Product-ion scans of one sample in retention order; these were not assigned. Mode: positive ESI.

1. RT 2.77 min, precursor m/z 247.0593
173.062 541
187.079 52
202.993 999
204.040 90
205.221 104
215.123 60
229.090 209
230.176 103

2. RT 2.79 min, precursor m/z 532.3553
319.110 42
375.173 999
431.236 746
487.298 261
532.356 52

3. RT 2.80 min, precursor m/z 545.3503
372.252 359
482.308 269
483.435 300
485.271 199
489.188 223
500.366 681
510.351 303
514.396 358
527.325 999
545.355 281

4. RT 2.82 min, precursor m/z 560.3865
431.386 88
459.212 85
487.343 999
497.307 387
502.606 90
515.460 299
525.348 109
528.342 86
542.522 296
543.524 294

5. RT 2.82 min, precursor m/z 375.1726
263.047 999
319.110 855
375.173 193

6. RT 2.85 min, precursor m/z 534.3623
375.174 151
376.176 724
377.179 918
432.239 437
433.241 999
488.299 55
489.304 406
534.359 70

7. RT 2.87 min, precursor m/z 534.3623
432.242 116
433.218 179
488.358 300
489.279 999

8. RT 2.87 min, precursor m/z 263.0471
149.156 62
183.142 65
189.068 118
199.119 99
203.052 64
207.198 104
216.037 60
231.126 69
245.059 999
246.042 97

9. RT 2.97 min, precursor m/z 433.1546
215.070 75
222.995 76
244.927 111
279.052 292
320.968 306
335.130 156
376.211 104
377.072 999
415.201 64
416.339 47

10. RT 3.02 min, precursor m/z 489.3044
319.110 62
320.114 251
321.116 261
375.170 140
376.176 529
377.179 999
433.242 58

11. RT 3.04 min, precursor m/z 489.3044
376.139 66
377.150 114
432.233 310
433.221 999
471.259 52

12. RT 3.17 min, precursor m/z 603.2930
269.140 634
287.167 543
317.051 198
361.245 710
449.143 282
511.142 371
540.373 221
545.320 665
585.264 999
586.332 166

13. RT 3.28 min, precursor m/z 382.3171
103.035 999
175.062 489
337.045 280
338.090 47
346.208 46
364.234 318
365.252 162

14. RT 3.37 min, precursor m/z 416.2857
252.074 54
253.088 80
267.935 47
268.967 999
285.006 118
333.984 163
334.982 165
371.248 780
372.233 58
399.329 73

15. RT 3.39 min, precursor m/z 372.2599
259.174 102
260.208 151
269.094 45
290.005 80
290.937 51
309.203 57
327.173 999
354.234 44
355.243 119
356.173 77

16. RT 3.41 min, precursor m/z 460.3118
296.767 86
309.018 67
312.909 64
377.867 82
378.871 999
415.217 841
415.862 62
416.769 48
442.139 71
443.298 141

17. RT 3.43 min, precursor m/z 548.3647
383.843 415
400.171 287
449.894 308
450.926 299
465.975 464
466.933 499
503.340 999
504.575 460
516.719 383
530.237 385

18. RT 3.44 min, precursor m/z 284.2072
98.985 253
104.993 999
120.966 231
144.928 200
152.057 577
160.976 457
162.006 252
178.873 323
222.968 437
239.150 224

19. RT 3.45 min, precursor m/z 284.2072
120.950 101
152.053 234
202.901 999
224.017 160
225.016 157
239.091 737
240.992 108
243.098 92
266.221 239
267.166 279

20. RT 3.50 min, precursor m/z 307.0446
175.002 999
207.044 63
209.041 96
289.914 60
307.044 674

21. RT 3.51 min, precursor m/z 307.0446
148.997 41
174.934 999
246.927 351
265.074 42
265.919 90
289.118 280
289.926 261

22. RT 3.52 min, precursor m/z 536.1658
149.045 589
167.055 120
221.084 127
223.064 105
281.052 790
299.062 999
341.018 95
344.977 227
359.029 150
415.037 479

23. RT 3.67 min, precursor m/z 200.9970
100.957 91
115.980 73
118.967 179
133.991 77
142.004 193
157.027 344
159.006 148
159.970 999
160.014 119
177.981 293

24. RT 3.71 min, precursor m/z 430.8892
208.954 105
210.863 50
318.842 442
320.845 999
341.945 100
343.042 94

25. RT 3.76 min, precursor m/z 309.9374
174.143 67
239.244 66
250.070 184
265.117 223
291.237 117
292.720 999

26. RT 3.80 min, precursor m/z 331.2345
185.041 999
187.067 92
199.053 231
256.127 128
274.131 127
288.150 50

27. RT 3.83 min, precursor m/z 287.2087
155.118 87
177.068 291
255.182 142
270.182 17
287.208 999

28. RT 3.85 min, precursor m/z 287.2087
155.054 51
177.051 999
178.208 51
225.192 62
227.140 67
255.154 711
256.060 94
269.182 187
270.166 147

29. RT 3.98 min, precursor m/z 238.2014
106.075 183
115.964 173
116.968 999
117.972 493
134.978 206
195.034 237
196.040 807
205.795 182
206.080 366
220.132 223

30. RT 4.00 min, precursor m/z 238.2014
183.136 53
193.154 999
194.225 63
196.180 70
206.105 94
220.077 204
221.199 105

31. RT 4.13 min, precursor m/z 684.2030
149.045 318
221.084 293
225.043 250
239.096 162
281.052 139
285.010 181
341.018 588
355.070 558
359.029 999
429.089 348

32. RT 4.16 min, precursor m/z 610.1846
149.045 226
221.084 285
222.085 157
281.051 141
285.010 333
286.010 226
299.062 169
300.062 144
355.070 765
356.071 999

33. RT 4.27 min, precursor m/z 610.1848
149.045 150
221.085 268
239.095 134
281.052 156
285.010 277
299.062 189
355.070 999
400.985 108
415.038 93
418.996 67

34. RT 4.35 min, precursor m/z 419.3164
127.019 626
148.994 132
275.029 999
293.221 273
355.239 48
356.220 80
374.337 107
387.168 92
401.209 92
402.248 65

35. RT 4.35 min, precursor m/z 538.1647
149.045 999
151.042 275
281.052 691
282.052 317
283.049 772
299.062 906
300.063 471
301.059 943
346.974 260
417.036 854

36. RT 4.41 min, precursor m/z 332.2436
85.014 491
86.022 142
145.139 462
153.069 174
171.045 153
255.169 467
256.160 313
273.140 881
274.109 999
315.192 596

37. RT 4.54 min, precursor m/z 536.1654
149.045 549
167.056 140
221.084 125
223.064 108
281.052 725
299.062 999
341.018 95
344.977 235
359.029 163
415.037 435

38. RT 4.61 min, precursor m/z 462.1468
381.278 40
399.200 107
417.207 114
444.209 115
445.086 999

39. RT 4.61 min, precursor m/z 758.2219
149.045 747
184.073 310
221.085 482
225.043 269
281.052 881
299.062 999
341.018 477
355.072 426
359.030 766
415.036 591

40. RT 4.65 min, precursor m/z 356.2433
115.051 480
132.988 174
227.163 243
245.183 999
298.968 102
312.198 191
315.824 428
325.196 136
339.196 232
340.235 108

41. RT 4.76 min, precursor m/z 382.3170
103.064 999
175.158 626
309.040 133
319.257 175
322.211 126
323.340 171
337.172 893
347.152 131
364.163 941
365.142 420

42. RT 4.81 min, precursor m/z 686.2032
341.097 127
342.270 65
343.107 76
355.063 155
356.132 111
357.103 103
429.079 535
430.117 451
431.082 999
668.726 72

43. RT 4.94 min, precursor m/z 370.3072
195.052 190
207.110 141
293.165 96
295.070 139
307.167 375
325.157 999
328.992 770
352.238 517
353.209 521
355.116 104

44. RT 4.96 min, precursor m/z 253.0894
111.111 46
147.068 55
175.127 51
177.056 60
195.079 163
197.220 102
211.086 233
217.147 336
235.158 999
236.245 66

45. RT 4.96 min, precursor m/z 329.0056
98.984 999
174.992 154
176.989 63
301.153 66

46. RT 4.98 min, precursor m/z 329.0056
175.011 123
177.062 57
250.983 442
252.925 999
284.149 101
301.360 55
311.239 109

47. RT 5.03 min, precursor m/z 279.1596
148.927 332
204.973 999
243.205 51
251.105 45
261.092 231

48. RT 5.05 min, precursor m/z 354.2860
103.078 999
175.113 830
309.148 163
336.270 126
337.267 480

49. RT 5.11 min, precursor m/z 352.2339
99.077 40
289.171 156
307.146 999
334.159 182
335.161 76

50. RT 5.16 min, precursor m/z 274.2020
98.976 88
116.968 104
196.112 127
201.017 185
201.048 109
203.033 999
211.129 51
214.084 129
219.056 55
231.064 99

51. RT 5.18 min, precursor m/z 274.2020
145.163 70
203.000 670
204.216 48
211.180 171
214.061 113
229.138 795
239.090 95
242.956 97
256.305 254
257.160 999

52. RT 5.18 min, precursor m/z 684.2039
149.045 336
221.085 372
225.043 320
239.095 161
285.010 220
299.062 146
341.018 616
355.071 612
359.029 999
429.090 291

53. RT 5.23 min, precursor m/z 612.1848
149.045 276
221.085 350
239.096 165
285.010 259
287.007 257
299.062 147
301.060 164
355.071 625
356.071 365
357.068 999

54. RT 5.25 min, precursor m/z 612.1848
221.044 58
355.093 445
356.032 368
357.022 999
373.070 53
579.126 63
594.183 57
595.110 42

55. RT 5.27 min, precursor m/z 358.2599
137.042 291
144.946 312
155.103 624
156.116 719
296.199 326
299.191 236
300.161 999
314.163 590
317.773 343
341.173 490

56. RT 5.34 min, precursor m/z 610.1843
149.045 167
221.084 253
239.095 132
281.052 142
285.010 290
299.062 192
355.070 999
400.986 116
415.037 94
418.995 66

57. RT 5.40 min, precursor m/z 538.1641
149.045 999
151.042 283
281.052 589
282.052 269
283.049 809
299.062 725
300.063 395
301.059 966
346.975 426
417.035 310

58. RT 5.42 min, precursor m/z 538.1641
281.032 77
281.986 41
283.079 127
505.156 374
520.261 102
521.160 999

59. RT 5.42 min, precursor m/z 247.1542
155.017 54
157.027 170
159.007 66
161.023 67
171.018 43
201.017 354
203.033 999
204.037 60

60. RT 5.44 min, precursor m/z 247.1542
107.057 80
113.064 264
131.040 214
149.128 76
176.199 65
189.178 70
203.090 999
204.103 191
219.218 91
229.288 129

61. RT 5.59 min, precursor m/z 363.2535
99.079 376
149.033 260
247.070 999
265.194 264
300.072 104
305.103 83
327.290 53
331.291 135
345.273 514
346.242 166

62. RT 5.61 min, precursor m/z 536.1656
149.045 574
167.056 117
221.085 124
223.064 101
281.052 780
299.062 999
341.018 103
344.977 227
359.029 148
415.037 484

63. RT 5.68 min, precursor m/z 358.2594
115.098 102
246.180 151
252.188 204
253.202 94
295.221 463
298.124 84
299.232 238
313.160 999
340.340 267
341.186 402

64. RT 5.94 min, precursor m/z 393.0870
155.010 141
337.024 715
393.087 999

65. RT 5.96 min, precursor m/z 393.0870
149.966 62
154.934 437
239.296 111
280.222 70
281.163 72
336.984 999
347.179 107
348.264 72
374.652 111
375.349 202

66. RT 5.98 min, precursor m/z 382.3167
103.028 999
175.008 450
232.073 62
319.142 81
323.232 202
336.302 82
337.231 440
346.329 63
364.294 283
365.232 161

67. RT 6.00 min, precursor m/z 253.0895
97.119 69
137.073 53
165.142 98
193.104 75
195.020 252
207.179 104
210.991 111
217.170 212
235.147 999
236.194 59

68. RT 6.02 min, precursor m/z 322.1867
277.051 999
304.200 120
305.168 112

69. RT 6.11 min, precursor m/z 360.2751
85.105 377
86.116 131
145.016 418
145.992 174
182.199 142
284.212 514
301.206 217
302.221 999
316.234 195
343.316 185

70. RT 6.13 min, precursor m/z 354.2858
103.046 999
175.048 716
309.171 66
336.354 106
337.216 344

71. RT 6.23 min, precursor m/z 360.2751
85.035 350
144.981 350
163.087 96
181.140 179
199.143 134
283.186 563
301.228 999
315.174 78

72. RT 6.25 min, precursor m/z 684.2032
149.045 401
221.084 385
225.043 320
281.052 162
285.010 259
299.063 183
341.018 730
355.070 685
359.029 999
429.090 381

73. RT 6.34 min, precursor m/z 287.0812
177.079 999
224.942 62
227.066 155
231.130 70
242.124 72
245.134 57
255.153 72
259.303 62
269.287 320
270.215 214

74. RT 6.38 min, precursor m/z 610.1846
149.045 158
221.085 265
239.095 120
281.052 145
285.010 294
299.062 195
355.070 999
400.986 103
415.037 94
418.995 59

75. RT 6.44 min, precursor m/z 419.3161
127.061 551
148.996 157
155.017 75
265.174 94
275.094 999
293.181 316
356.351 95
374.293 99
401.237 255
402.181 116

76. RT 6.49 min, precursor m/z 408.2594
123.107 228
157.097 147
278.204 222
329.153 271
345.268 445
353.146 170
363.353 884
390.223 999
391.211 474
399.741 188

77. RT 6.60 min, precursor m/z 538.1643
149.045 999
151.042 248
167.055 220
281.051 615
282.052 251
283.048 694
299.062 797
300.062 376
301.059 843
346.975 448

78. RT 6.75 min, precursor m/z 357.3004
113.137 122
115.006 465
133.028 260
227.198 123
245.198 999
297.003 160
312.312 200
315.833 154
339.211 399
340.140 124

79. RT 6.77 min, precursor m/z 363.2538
149.019 163
247.070 999
265.151 204
287.037 40
289.199 74
305.092 54
345.140 313
346.180 70

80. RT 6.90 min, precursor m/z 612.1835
149.045 623
221.085 711
239.095 344
285.010 947
287.007 852
299.062 500
355.070 521
356.071 365
357.068 999
402.983 360

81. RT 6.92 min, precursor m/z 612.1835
281.027 86
355.028 706
356.100 420
356.991 999
373.123 70
549.264 51
567.298 86
579.143 84
594.195 174
595.237 91

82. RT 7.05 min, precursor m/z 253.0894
165.128 64
189.144 77
193.049 164
194.982 280
197.149 249
207.217 125
211.049 500
217.195 323
235.134 999
236.181 126

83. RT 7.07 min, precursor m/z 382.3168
103.025 999
175.003 614
301.289 53
319.165 78
329.296 61
337.182 259
347.245 147
364.157 315
365.296 355

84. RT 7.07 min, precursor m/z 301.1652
240.232 999
278.801 67
283.077 80
283.206 53
296.808 42

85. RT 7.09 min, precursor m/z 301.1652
240.179 999
240.985 306
245.129 86
255.125 231
256.188 139
256.999 162
259.078 191
259.942 162
283.160 589
284.038 177

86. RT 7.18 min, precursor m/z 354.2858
103.045 999
175.058 709
336.365 105
337.342 332

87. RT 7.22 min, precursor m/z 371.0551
116.968 143
129.055 41
195.036 999
268.950 78
310.997 102
329.008 112
371.055 56

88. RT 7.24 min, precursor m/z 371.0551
129.028 317
147.036 209
195.009 80
241.198 232
259.114 999
269.190 83
328.919 425
353.262 164
354.274 84
355.117 229

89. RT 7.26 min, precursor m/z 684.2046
149.045 249
221.084 336
225.043 322
239.095 209
285.010 174
299.062 149
341.019 581
355.071 551
359.029 999
429.089 293

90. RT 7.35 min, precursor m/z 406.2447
113.136 179
123.027 179
212.128 251
276.174 620
325.249 162
343.329 268
361.084 565
370.340 177
388.218 999
389.279 253

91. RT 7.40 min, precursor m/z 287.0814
174.935 66
176.975 999
177.785 45
226.922 171
242.121 96
245.023 145
246.068 49
251.074 67
269.145 322
270.161 178

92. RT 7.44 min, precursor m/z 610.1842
149.045 176
221.084 268
239.095 149
281.052 151
285.010 318
299.062 184
355.070 999
400.985 116
415.038 89
418.995 55

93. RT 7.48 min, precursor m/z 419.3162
127.120 581
149.003 133
265.226 103
275.041 999
293.130 376
356.402 61
374.229 99
383.957 64
401.180 218
402.167 131

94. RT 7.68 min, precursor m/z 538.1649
149.045 935
151.041 232
281.052 641
282.052 332
283.049 758
299.062 916
300.063 406
301.060 999
346.974 376
417.036 845

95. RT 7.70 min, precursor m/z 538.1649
281.007 99
283.009 104
505.066 385
519.767 40
521.066 999
521.794 53

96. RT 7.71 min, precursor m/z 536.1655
149.045 564
167.056 126
221.085 115
223.064 105
281.052 751
299.062 999
341.019 96
344.977 230
359.029 162
415.037 454

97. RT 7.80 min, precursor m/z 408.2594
97.071 150
99.069 128
111.111 181
113.130 180
123.029 135
282.254 120
345.297 487
349.143 492
363.158 999
390.257 911

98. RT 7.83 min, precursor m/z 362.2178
148.977 188
247.048 999
263.187 41
265.157 165
303.001 66
345.156 282

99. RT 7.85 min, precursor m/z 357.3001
113.125 157
115.037 385
133.015 239
227.245 153
245.159 999
300.039 60
312.333 198
315.954 92
339.109 385
340.129 102

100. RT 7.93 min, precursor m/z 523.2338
353.289 178
442.274 179
460.281 230
463.488 180
465.106 567
478.454 326
479.492 273
504.525 466
505.366 999
506.268 340

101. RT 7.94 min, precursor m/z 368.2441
103.076 127
104.028 118
183.186 170
239.978 112
240.936 120
307.664 128
327.072 111
349.321 995
350.325 999

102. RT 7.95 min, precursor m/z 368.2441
123.144 92
188.875 76
305.218 139
309.173 140
310.166 80
323.145 413
327.133 245
349.387 365
350.197 999
351.297 237

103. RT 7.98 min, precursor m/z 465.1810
331.173 51
387.185 615
409.092 544
433.157 999
447.313 58
448.229 60

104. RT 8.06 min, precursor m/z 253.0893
151.189 61
179.111 59
192.997 79
195.071 169
197.039 107
207.202 107
211.087 355
217.074 155
225.178 51
235.164 999

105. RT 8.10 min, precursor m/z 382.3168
103.042 999
175.034 416
319.109 75
320.200 41
337.086 316
364.371 330
365.246 188

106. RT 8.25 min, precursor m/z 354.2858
103.044 999
175.036 785
336.327 81
337.212 353

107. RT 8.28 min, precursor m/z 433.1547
320.990 117
377.099 223
387.223 245
388.197 999
388.881 74

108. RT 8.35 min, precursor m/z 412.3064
135.037 420
144.996 723
191.124 999
209.205 560
251.249 436
335.325 498
353.255 811
367.360 972
394.193 538
395.287 532

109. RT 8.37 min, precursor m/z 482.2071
157.134 67
352.271 91
408.162 91
419.225 308
422.136 176
437.354 454
446.275 83
464.127 451
465.234 999
466.867 95

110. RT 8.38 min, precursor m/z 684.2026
149.045 292
221.084 336
225.043 270
239.095 146
285.010 195
299.062 167
341.018 644
355.070 644
359.029 999
429.089 363

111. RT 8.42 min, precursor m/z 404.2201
157.124 170
243.292 162
274.239 275
330.175 155
341.289 999
343.955 138
348.163 192
359.213 693
386.305 620
387.254 658

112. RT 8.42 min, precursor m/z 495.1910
127.016 106
179.047 112
181.026 350
195.042 120
209.057 74
283.109 175
313.120 588
369.183 999
439.129 999
495.191 773

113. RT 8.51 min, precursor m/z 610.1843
149.045 165
221.084 281
239.095 138
281.051 140
285.010 302
299.062 184
355.070 999
400.985 123
415.037 96
418.996 62

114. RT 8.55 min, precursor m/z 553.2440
369.125 64
465.195 168
466.334 73
493.314 80
495.239 999
508.614 88
535.314 390
536.328 62
542.051 74
545.902 116

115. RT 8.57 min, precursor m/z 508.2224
122.077 423
123.112 82
421.225 447
445.286 362
448.396 150
463.212 999
465.237 128
472.704 78
490.379 163
491.107 169

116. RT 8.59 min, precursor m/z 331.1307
83.103 105
174.979 624
176.973 61
231.086 389
252.995 397
255.013 216
271.310 178
275.052 999
313.236 243
314.283 83

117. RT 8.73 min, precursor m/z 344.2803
85.041 192
183.049 115
281.157 56
285.154 999
286.157 65
299.131 176
326.272 65
327.101 144

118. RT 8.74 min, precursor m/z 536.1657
149.045 551
167.055 128
221.084 116
223.063 97
281.051 751
299.062 999
341.018 89
344.976 252
359.029 162
415.037 471

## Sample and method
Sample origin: Mus musculus
Acquired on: LTQ Orbitrap Velos Pro
Time: 2 days
Method: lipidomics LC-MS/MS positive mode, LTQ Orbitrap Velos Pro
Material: lung
Study: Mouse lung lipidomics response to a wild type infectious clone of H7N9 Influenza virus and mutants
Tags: omics, lipidomics, H7N9
MassIVE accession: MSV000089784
